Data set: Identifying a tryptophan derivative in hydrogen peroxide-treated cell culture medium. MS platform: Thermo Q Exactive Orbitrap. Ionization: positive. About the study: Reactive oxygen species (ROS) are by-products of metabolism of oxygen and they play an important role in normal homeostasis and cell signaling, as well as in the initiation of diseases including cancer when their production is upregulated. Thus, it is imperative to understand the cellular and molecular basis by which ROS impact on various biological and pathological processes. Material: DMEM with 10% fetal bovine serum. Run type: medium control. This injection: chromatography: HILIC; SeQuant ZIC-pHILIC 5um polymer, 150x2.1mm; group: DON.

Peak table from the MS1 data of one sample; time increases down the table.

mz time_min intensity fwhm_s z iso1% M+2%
347.1791 13.40 7.6e5 14 1 6 1
309.1648 13.49 9.5e5 14 1 11 -
171.1125 13.95 7.1e5 181 1 5 -
142.9384 14.34 4.3e5 33 - - -
248.0209 14.50 7.8e5 14 - - -
133.0275 14.52 1.6e6 13 - - -
104.0874 14.61 4.2e5 4 - - -
104.0886 14.63 3.6e5 6 - - -
104.1268 14.69 9.0e5 6 - - -
74.0970 14.71 4.6e6 24 1 3 -
104.1071 14.80 1.1e8 22 1 0 -
105.1104 14.80 6.3e6 22 1 2 -
104.1269 14.86 8.4e5 8 - - -
171.1124 14.91 5.8e5 259 - - -
104.1262 14.93 4.7e5 9 - - -
104.0877 14.97 8.5e5 7 - - -
104.1262 15.00 7.2e5 8 - - -
156.0765 15.11 7.0e5 95 - - -
165.0876 15.13 4.8e5 92 - - -
104.0709 15.20 6.4e5 292 1 3 -
90.0918 15.96 5.2e5 33 - - -
234.0764 16.22 6.7e5 289 1 6 -
164.1279 16.31 5.3e5 22 1 5 -
133.0970 17.42 3.0e6 32 1 5 1
116.0707 17.42 2.3e6 32 1 5 -
115.0868 17.44 5.1e5 31 - - -
161.1282 17.95 4.7e5 22 - - -
246.1806 18.13 1.0e6 17 1 9 -
100.1124 18.43 2.2e6 50 1 6 -
137.0708 18.83 3.6e5 24 1 5 -
147.1124 18.99 1.8e7 26 1 7 -
130.0861 18.99 6.0e6 26 1 6 -
169.0943 18.99 9.0e5 24 - - -
358.1993 18.99 4.9e5 20 1 14 -
191.1020 18.99 3.7e5 20 - - -
155.1266 19.01 3.7e6 26 - - -
84.0813 19.01 1.5e6 27 - - -
137.1032 19.01 9.6e5 26 - - -
90.0950 19.08 4.3e5 24 - - -
123.0403 19.97 1.3e6 581 - - -
175.1185 19.99 4.3e7 35 1 7 -
184.1236 19.99 9.0e5 32 - - -
176.1158 19.99 5.7e5 29 1 5 -
130.0974 20.01 3.3e5 32 - - -
185.1267 20.10 2.2e7 35 - - -
175.0767 20.10 4.2e5 36 1 6 -
97.9917 20.21 7.6e5 575 1 2 -
139.0176 20.48 1.4e6 576 - - -
141.0507 21.31 3.8e5 249 - - -
143.0394 23.11 6.1e5 232 - - -
234.0765 23.13 9.3e5 273 - - -
157.1697 23.16 5.8e5 116 1 6 -
276.9135 24.63 3.3e5 31 - - -
128.9791 24.66 1.8e6 14 - - -
579.8639 24.66 6.2e5 27 - - -
612.8364 24.66 4.1e5 24 - - -
915.7920 24.66 4.1e5 21 - - -
782.7737 24.66 4.0e5 24 - - -
623.8275 24.66 3.6e5 14 - - -
212.9351 24.70 4.5e6 31 - - -
252.9275 24.70 3.5e6 29 1 2 -
508.8454 24.70 1.5e6 25 1 9 4
738.8101 24.70 1.1e6 22 1 11 4
530.8272 24.70 1.0e6 24 1 7 6
705.8370 24.70 9.4e5 27 1 19 -
643.8367 24.70 7.1e5 24 1 13 -
926.7829 24.70 6.7e5 20 1 17 -
873.8015 24.70 5.4e5 17 1 22 -
354.8940 24.70 4.8e5 27 - - -
168.9054 24.70 4.5e5 26 - - -
895.7830 24.70 4.4e5 18 1 13 -
937.7747 24.70 3.3e5 22 1 16 -
128.9532 24.73 2.1e8 35 1 1 1
234.9170 24.73 5.2e7 31 1 2 1
274.9092 24.73 3.0e7 28 1 2 -
318.8991 24.73 1.7e7 28 1 3 1
340.8809 24.73 1.4e7 27 1 3 2
380.8989 24.73 1.3e7 27 1 4 2
526.8818 24.73 9.3e6 27 1 7 4
402.8811 24.73 8.5e6 27 1 4 3
380.8733 24.73 7.3e6 27 1 3 2
464.8816 24.73 7.1e6 27 1 5 3
548.8636 24.73 6.8e6 27 1 7 3
446.8449 24.73 5.5e6 24 1 4 -
486.8633 24.73 5.3e6 25 1 5 4
632.8459 24.73 5.2e6 25 1 9 4
716.8280 24.73 4.2e6 24 1 10 4
208.9379 24.73 4.1e6 31 - - -
424.8630 24.73 4.1e6 27 1 4 2
610.8640 24.73 4.1e6 27 1 8 4
358.9172 24.73 4.0e6 30 1 4 -
800.8103 24.73 2.9e6 24 1 14 4
486.8374 24.73 2.3e6 24 1 5 2
654.8278 24.73 2.3e6 24 1 7 4
778.8283 24.73 2.2e6 25 1 13 6
552.8090 24.73 2.0e6 24 1 7 4
884.7921 24.73 1.9e6 22 1 14 6
592.8273 24.73 1.4e6 24 1 7 4
674.8369 24.73 1.3e6 25 1 12 -
663.8458 24.73 1.2e6 24 1 11 -
